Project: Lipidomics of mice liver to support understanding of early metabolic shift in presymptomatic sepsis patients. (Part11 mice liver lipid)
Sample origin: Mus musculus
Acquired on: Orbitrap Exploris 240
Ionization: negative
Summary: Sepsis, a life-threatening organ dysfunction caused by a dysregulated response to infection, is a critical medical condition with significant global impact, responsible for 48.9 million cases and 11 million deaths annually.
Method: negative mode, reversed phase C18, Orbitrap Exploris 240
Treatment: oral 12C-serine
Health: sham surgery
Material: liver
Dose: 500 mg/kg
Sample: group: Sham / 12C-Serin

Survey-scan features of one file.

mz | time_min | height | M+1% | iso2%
219.845 | 9.96 | 4.1e5 | - | -
221.842 | 9.96 | 2.9e5 | - | -
205.840 | 9.96 | 2.1e5 | - | -
207.837 | 9.96 | 1.9e5 | - | -
215.868 | 9.96 | 1.8e5 | - | -
217.866 | 9.96 | 1.2e5 | - | -
249.978 | 9.99 | 4.0e5 | - | -
261.892 | 9.99 | 1.2e5 | - | -
229.920 | 9.99 | 1.0e5 | - | -
1020.182 | 10.00 | 1.5e5 | - | -
204.974 | 10.01 | 2.2e5 | - | -
1021.184 | 10.01 | 2.0e5 | 77 | -
1019.181 | 10.01 | 1.4e5 | - | -
346.018 | 10.02 | 5.4e5 | - | -
494.245 | 10.02 | 3.1e5 | - | -
252.997 | 10.02 | 2.9e5 | - | -
748.527 | 10.04 | 8.9e4 | 57 | -
1158.494 | 10.05 | 2.5e5 | - | -
802.559 | 10.06 | 2.5e5 | 53 | -
826.559 | 10.06 | 2.2e5 | - | -
1017.524 | 10.06 | 1.9e5 | - | -
1012.559 | 10.06 | 1.6e5 | - | -
512.166 | 10.06 | 1.5e5 | - | -
1089.505 | 10.06 | 1.3e5 | - | -
271.921 | 10.06 | 1.2e5 | - | -
1085.510 | 10.06 | 1.2e5 | - | -
987.203 | 10.06 | 9.7e4 | 44 | -
1020.509 | 10.06 | 9.7e4 | - | -
597.100 | 10.07 | 1.9e5 | 43 | -
1050.525 | 10.07 | 1.0e5 | 45 | -
834.526 | 10.07 | 9.0e4 | - | -
1029.539 | 10.08 | 4.9e5 | - | -
743.139 | 10.08 | 3.8e5 | 72 | 60
945.573 | 10.08 | 2.4e5 | - | -
830.674 | 10.08 | 2.1e5 | - | -
727.108 | 10.08 | 9.1e4 | 62 | -
983.206 | 10.09 | 3.2e5 | 85 | 81
817.158 | 10.09 | 1.6e5 | - | -
818.159 | 10.09 | 1.6e5 | - | -
819.156 | 10.09 | 1.5e5 | - | -
203.074 | 10.09 | 1.2e5 | - | -
746.138 | 10.09 | 9.8e4 | - | -
967.569 | 10.10 | 4.3e5 | 39 | -
595.101 | 10.10 | 4.1e5 | 57 | -
950.525 | 10.10 | 3.1e5 | - | -
607.328 | 10.10 | 2.5e5 | - | -
982.539 | 10.10 | 1.9e5 | - | -
978.524 | 10.10 | 1.6e5 | - | -
1044.509 | 10.10 | 1.4e5 | 97 | -
1002.173 | 10.10 | 1.2e5 | - | -
608.526 | 10.10 | 1.0e5 | - | -
1092.512 | 10.10 | 9.5e4 | - | -
882.553 | 10.11 | 6.5e5 | 48 | 24
944.570 | 10.11 | 3.3e5 | - | -
889.552 | 10.11 | 2.6e5 | - | -
555.384 | 10.11 | 2.1e5 | 43 | -
1011.206 | 10.11 | 2.0e5 | - | -
491.359 | 10.11 | 1.7e5 | 49 | -
922.150 | 10.11 | 1.6e5 | - | -
201.071 | 10.11 | 1.4e5 | - | -
208.977 | 10.11 | 1.2e5 | - | -
1034.489 | 10.11 | 1.2e5 | - | -
1013.561 | 10.11 | 9.7e4 | 58 | -
914.552 | 10.12 | 4.2e5 | 71 | -
847.581 | 10.12 | 4.0e5 | 61 | -
992.567 | 10.12 | 2.1e5 | - | -
964.571 | 10.12 | 1.9e5 | 56 | -
956.536 | 10.12 | 1.7e5 | 54 | -
946.574 | 10.12 | 1.2e5 | 43 | -
1001.173 | 10.12 | 9.6e4 | - | -
1129.168 | 10.12 | 9.0e4 | - | -
203.087 | 10.13 | 2.3e5 | - | -
1079.186 | 10.13 | 2.1e5 | 108 | -
1091.510 | 10.13 | 1.7e5 | - | -
966.505 | 10.13 | 1.5e5 | - | -
770.569 | 10.13 | 1.4e5 | 52 | -
976.522 | 10.13 | 1.2e5 | 94 | -
1086.498 | 10.13 | 1.0e5 | - | -
1004.168 | 10.13 | 1.0e5 | - | -
899.151 | 10.13 | 9.6e4 | - | -
888.550 | 10.14 | 4.5e5 | - | -
951.529 | 10.14 | 1.8e5 | - | -
983.547 | 10.14 | 1.6e5 | 51 | -
901.586 | 10.14 | 1.4e5 | - | -
952.520 | 10.14 | 1.3e5 | - | -
1022.521 | 10.14 | 1.0e5 | - | -
1046.517 | 10.14 | 9.8e4 | 55 | -
1038.118 | 10.14 | 9.2e4 | 82 | 64
962.555 | 10.15 | 3.4e5 | 28 | -
1018.511 | 10.15 | 2.5e5 | 49 | -
1097.528 | 10.15 | 2.3e5 | 35 | -
921.151 | 10.15 | 2.1e5 | - | -
1013.201 | 10.15 | 2.1e5 | 57 | 27
890.550 | 10.15 | 2.0e5 | 49 | -
923.149 | 10.15 | 1.9e5 | 63 | -
1012.203 | 10.15 | 1.7e5 | - | -
1159.499 | 10.15 | 1.3e5 | 52 | -
1060.555 | 10.15 | 1.2e5 | 56 | -
916.563 | 10.15 | 1.2e5 | 34 | -
958.538 | 10.15 | 1.1e5 | 47 | -
1112.497 | 10.15 | 1.0e5 | - | -
495.244 | 10.15 | 9.6e4 | - | -
1008.164 | 10.16 | 2.3e5 | - | -
1003.170 | 10.16 | 1.6e5 | - | -
993.572 | 10.16 | 1.1e5 | - | -
973.523 | 10.16 | 9.4e4 | - | -
967.510 | 10.16 | 9.0e4 | 49 | -
249.978 | 10.18 | 4.0e5 | 12 | -
235.926 | 10.18 | 3.0e5 | - | -
239.949 | 10.18 | 2.9e5 | - | -
1081.187 | 10.18 | 2.1e5 | 55 | -
1030.541 | 10.18 | 1.7e5 | 30 | -
1021.517 | 10.18 | 1.6e5 | - | -
1164.513 | 10.18 | 1.3e5 | - | -
1096.525 | 10.19 | 3.5e5 | - | -
1090.507 | 10.19 | 3.1e5 | - | -
1034.554 | 10.19 | 2.1e5 | 90 | -
239.903 | 10.19 | 1.1e5 | - | -
984.557 | 10.19 | 9.3e4 | - | -
717.527 | 10.20 | 4.2e5 | 28 | -
1007.164 | 10.20 | 2.7e5 | - | -
225.897 | 10.20 | 2.4e5 | - | -
1009.160 | 10.20 | 2.0e5 | 54 | -
1037.118 | 10.20 | 1.2e5 | - | -
953.121 | 10.22 | 2.6e5 | - | -
956.121 | 10.22 | 1.3e5 | - | -
784.511 | 10.22 | 1.0e5 | 51 | -
1226.481 | 10.23 | 1.1e5 | - | -
924.594 | 10.24 | 1.8e5 | 51 | -
341.049 | 10.25 | 4.3e5 | - | -
228.960 | 10.25 | 2.5e5 | - | -
954.122 | 10.25 | 2.3e5 | 89 | -
313.054 | 10.25 | 9.3e4 | - | -
254.957 | 10.26 | 1.9e5 | - | -
1139.154 | 10.26 | 1.9e5 | 93 | 90
1063.137 | 10.26 | 1.2e5 | 72 | 47
751.458 | 10.26 | 1.0e5 | 49 | -
1089.158 | 10.26 | 9.9e4 | 91 | 53
248.900 | 10.27 | 1.1e5 | - | -
219.845 | 10.29 | 4.0e5 | - | -
249.978 | 10.29 | 3.7e5 | - | -
261.892 | 10.29 | 1.3e5 | - | -
502.138 | 10.29 | 1.3e5 | - | -
229.874 | 10.29 | 1.3e5 | - | -
308.908 | 10.29 | 9.1e4 | - | -
221.842 | 10.30 | 2.5e5 | - | -
205.840 | 10.30 | 1.6e5 | - | -
207.837 | 10.30 | 1.6e5 | - | -
217.866 | 10.30 | 1.4e5 | - | -
248.960 | 10.30 | 1.1e5 | - | -
378.918 | 10.31 | 1.4e5 | - | -
434.872 | 10.31 | 1.1e5 | - | -
294.885 | 10.31 | 9.6e4 | - | -
255.822 | 10.31 | 9.4e4 | - | -
310.931 | 10.32 | 1.6e5 | - | -
508.876 | 10.32 | 1.3e5 | - | -
502.859 | 10.32 | 1.1e5 | - | -
570.847 | 10.32 | 1.0e5 | - | -
257.819 | 10.32 | 9.9e4 | - | -
304.914 | 10.33 | 7.1e5 | - | -
242.943 | 10.33 | 3.8e5 | - | -
440.889 | 10.33 | 2.1e5 | - | -
917.186 | 10.34 | 6.0e5 | 78 | 61
945.183 | 10.34 | 1.1e5 | 71 | -
903.152 | 10.36 | 3.1e5 | 80 | 73
977.157 | 10.36 | 2.3e5 | 91 | 68
928.079 | 10.36 | 1.4e5 | 48 | 43
926.080 | 10.36 | 1.2e5 | 89 | -
943.184 | 10.36 | 1.2e5 | - | -
231.918 | 10.36 | 9.5e4 | - | -
1023.201 | 10.37 | 1.4e5 | 77 | -
996.080 | 10.37 | 1.3e5 | - | -
969.183 | 10.37 | 1.2e5 | - | -
970.199 | 10.37 | 1.1e5 | 81 | 55
1120.137 | 10.38 | 4.2e5 | - | -
1085.128 | 10.38 | 4.0e5 | 107 | 109
249.978 | 10.38 | 3.8e5 | - | -
953.471 | 10.38 | 2.7e5 | - | -
932.106 | 10.38 | 2.7e5 | - | -
933.106 | 10.38 | 2.6e5 | 68 | 48
215.868 | 10.38 | 2.4e5 | - | -
936.110 | 10.38 | 2.3e5 | 80 | -
922.077 | 10.38 | 1.9e5 | 50 | 70
1006.122 | 10.38 | 1.8e5 | - | -
1089.123 | 10.38 | 1.5e5 | - | -
998.078 | 10.38 | 1.5e5 | - | -
997.079 | 10.38 | 1.3e5 | - | -
939.109 | 10.38 | 1.1e5 | - | -
1113.144 | 10.38 | 1.0e5 | - | -
277.184 | 10.38 | 9.5e4 | - | -
1022.449 | 10.39 | 1.3e5 | 76 | -
890.196 | 10.39 | 1.0e5 | - | -
1230.415 | 10.39 | 9.7e4 | - | -
908.208 | 10.40 | 6.5e5 | - | -
886.485 | 10.40 | 4.1e5 | - | -
727.107 | 10.40 | 3.1e5 | 65 | 47
888.468 | 10.40 | 9.6e4 | - | -
1224.398 | 10.40 | 9.0e4 | - | -
965.195 | 10.42 | 4.3e5 | - | -
1094.442 | 10.42 | 2.9e5 | - | -
